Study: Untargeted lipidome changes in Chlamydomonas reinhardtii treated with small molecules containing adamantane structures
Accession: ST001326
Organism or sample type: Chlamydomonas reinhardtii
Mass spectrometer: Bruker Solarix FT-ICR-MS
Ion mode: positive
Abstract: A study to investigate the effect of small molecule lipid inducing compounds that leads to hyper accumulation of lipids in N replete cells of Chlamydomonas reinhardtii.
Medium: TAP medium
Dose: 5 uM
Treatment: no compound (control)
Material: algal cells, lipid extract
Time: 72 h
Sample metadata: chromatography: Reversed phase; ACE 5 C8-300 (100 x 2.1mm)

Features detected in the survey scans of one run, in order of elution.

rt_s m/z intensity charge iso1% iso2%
1594 732.504 1.1e7 - - -
1594 396.290 4.5e6 - - -
1594 934.750 3.1e6 1 75 -
1594 746.576 6.3e6 1 50 16
1594 793.627 6.1e6 1 47 14
1594 792.504 4.8e6 1 53 -
1594 1940.520 4.6e6 - - -
1594 840.548 3.4e6 1 60 -
1594 772.566 2.6e6 - - -
1594 354.285 2.2e6 2 47 -
1594 756.446 2.2e6 1 51 -
1594 845.537 1.9e6 1 57 -
1595 183.645 1.0e7 - - -
1595 866.554 9.2e6 1 58 22
1595 746.516 8.5e6 1 54 -
1595 766.633 6.3e6 - - -
1595 756.557 3.4e6 1 55 -
1595 928.427 3.0e6 1 49 -
1595 1454.426 1.9e6 1 54 -
1596 819.531 1.1e7 1 52 16
1596 433.322 5.2e6 2 55 -
1596 766.518 4.2e6 - - -
1596 245.204 3.2e6 - - -
1596 872.523 6.8e6 1 36 -
1596 928.590 6.1e6 1 51 18
1596 1923.863 2.9e6 - - -
1596 183.900 2.6e6 - - -
1596 383.296 2.4e6 2 54 -
1597 840.610 8.1e6 1 51 -
1597 380.295 4.8e6 - - -
1597 892.629 4.4e6 1 63 -
1597 433.339 3.5e6 2 61 -
1597 818.571 3.3e6 - - -
1597 934.667 2.9e6 - - -
1597 433.353 2.7e6 2 55 -
1598 380.287 1.1e7 2 48 -
1598 183.643 9.5e6 - - -
1598 354.275 5.7e6 2 45 -
1598 409.824 5.6e6 2 48 -
1598 845.601 4.3e6 1 56 -
1598 929.508 3.5e6 1 30 -
1598 1944.732 3.1e6 - - -
1598 154.425 2.7e6 - - -
1598 396.305 2.2e6 2 53 -
1598 772.525 2.2e6 1 53 -
1598 908.712 2.1e6 1 75 -
1598 236.186 2.1e6 3 42 -
1598 871.529 1.1e7 - - -
1598 793.565 8.5e6 1 27 -
1598 708.418 8.5e6 1 48 13
1598 892.683 5.7e6 - - -
1598 253.530 3.9e6 3 52 -
1598 732.411 2.4e6 1 51 -
1598 746.419 2.2e6 1 50 -
1599 183.662 9.6e6 - - -
1599 840.656 8.7e6 1 59 -
1599 762.573 7.9e6 1 22 -
1599 767.611 6.1e6 - - -
1599 767.574 5.9e6 1 35 -
1599 845.655 5.6e6 - - -
1599 935.734 2.7e6 - - -
1599 1452.601 2.1e6 - - -
1599 253.536 2.0e6 - - -
1600 821.641 8.1e6 - - -
1600 866.487 6.2e6 1 57 -
1600 893.692 3.2e6 - - -
1600 761.675 2.2e6 - - -
1600 708.356 2.0e6 - - -
1601 761.427 1.0e7 1 25 -
1601 245.181 9.3e6 - - -
1601 245.187 8.1e6 - - -
1601 183.893 6.9e6 - - -
1601 760.355 5.1e6 1 52 -
1601 819.388 3.2e6 1 50 -
1601 747.544 3.0e6 - - -
1601 183.889 2.4e6 - - -
1601 735.087 2.3e6 - - -
1601 871.330 2.3e6 - - -
1601 840.486 2.1e6 - - -
1602 183.902 8.9e6 - - -
1602 734.311 6.1e6 - - -
1602 934.741 3.1e6 - - -
1602 183.906 1.0e7 - - -
1602 736.359 4.9e6 - - -
1602 183.646 4.7e6 - - -
1602 756.391 2.5e6 1 49 -
1602 821.474 2.1e6 - - -
1603 866.578 6.5e6 - - -
1603 1936.332 6.0e6 - - -
1603 183.914 5.7e6 - - -
1603 818.622 4.5e6 - - -
1603 734.800 4.3e6 - - -
1603 841.643 3.5e6 - - -
1603 934.700 2.0e6 - - -
1603 1932.156 5.4e6 - - -
1603 710.537 2.8e6 - - -
1603 1468.404 2.7e6 1 109 -
1603 736.234 2.6e6 2 130 -
1603 354.281 2.5e6 - - -
1604 380.261 4.3e6 - - -
1604 183.667 3.0e6 - - -
1605 380.800 6.4e6 - - -
1605 245.224 4.9e6 - - -
1605 819.728 3.8e6 - - -
1605 1584.148 2.2e6 1 105 -
1605 1454.687 2.0e6 - - -
1605 893.496 3.4e6 - - -
1605 732.562 2.9e6 - - -
1605 928.457 2.3e6 - - -
1606 761.629 7.9e6 - - -
1606 367.853 3.6e6 - - -
1606 1442.042 2.9e6 - - -
1606 760.326 2.7e6 - - -
1606 1606.032 2.0e6 - - -
1606 380.834 2.0e6 - - -
1607 380.314 7.6e6 2 36 -
1607 793.535 6.8e6 - - -
1607 1928.001 4.3e6 - - -
1607 1583.145 2.4e6 - - -
1607 894.712 2.2e6 - - -
1607 396.304 1.9e6 - - -
1607 792.443 6.2e6 - - -
1607 872.541 4.7e6 - - -
1607 253.550 4.6e6 3 33 -
1607 253.542 3.8e6 3 31 -
1607 183.668 3.2e6 - - -
1607 1470.966 2.9e6 - - -
1607 766.694 2.2e6 1 56 -
1608 368.308 9.6e6 - - -
1608 183.915 7.5e6 - - -
1608 768.625 6.5e6 - - -
1608 368.323 6.4e6 - - -
1608 380.331 5.3e6 - - -
1608 245.545 5.1e6 - - -
1608 245.538 4.5e6 - - -
1608 734.899 2.7e6 - - -
1608 756.459 2.7e6 - - -
1608 763.589 2.3e6 - - -
1608 734.981 2.1e6 - - -
1608 734.995 2.1e6 - - -
1608 834.677 2.0e6 - - -
1609 367.743 8.9e6 2 27 -
1609 1494.061 8.1e6 1 117 54
1609 244.890 8.0e6 - - -
1609 244.841 6.6e6 - - -
1609 1490.043 5.4e6 1 95 -
1609 749.586 5.2e6 - - -
1609 767.532 5.0e6 - - -
1609 734.845 4.1e6 1 48 -
1609 183.640 4.1e6 - - -
1609 819.795 3.2e6 1 43 -
1609 734.085 3.0e6 1 35 40
1609 1627.001 2.2e6 1 121 94
1609 758.546 2.1e6 - - -
1609 383.319 6.0e6 2 50 -
1609 383.336 2.4e6 2 50 -
1609 245.516 2.2e6 - - -
1609 873.541 2.2e6 - - -
1610 794.617 6.5e6 1 28 -
1610 734.872 3.6e6 - - -
1610 396.322 3.5e6 - - -
1610 735.203 2.1e6 - - -
1611 766.533 1.1e7 - - -
1611 183.903 1.0e7 - - -
1611 767.574 7.7e6 - - -
1611 183.915 7.6e6 - - -
1611 409.853 7.6e6 2 46 -
1611 409.873 5.6e6 2 44 -
1611 872.505 5.1e6 - - -
1611 273.244 4.7e6 3 43 -
1611 183.662 4.4e6 - - -
1611 1468.504 4.0e6 - - -
1611 1467.538 3.9e6 3 144 -
1611 273.235 3.7e6 3 42 -
1611 735.797 3.4e6 - - -
1611 793.447 3.4e6 - - -
1611 368.042 3.4e6 - - -
1611 368.298 3.4e6 - - -
1611 734.026 2.7e6 1 70 45
1611 734.927 2.4e6 - - -
1611 760.666 2.3e6 - - -
1611 733.998 2.1e6 - - -
1611 1467.783 9.8e6 2 92 -
1611 766.463 8.7e6 1 53 -
1611 1467.681 7.6e6 1 98 -
1611 734.220 6.5e6 1 58 -
1611 734.067 5.1e6 1 44 -
1611 736.311 3.8e6 - - -
1611 731.548 3.6e6 - - -
1611 409.791 3.5e6 - - -
1611 1469.463 3.0e6 - - -
1611 1469.780 2.9e6 - - -
1611 734.913 2.4e6 1 60 -
1611 930.578 2.4e6 - - -
1611 730.553 2.2e6 - - -
1612 183.899 1.2e7 - - -
1612 842.686 8.4e6 - - -
1612 154.422 3.9e6 - - -
1612 367.037 3.7e6 - - -
1612 734.136 2.6e6 - - -
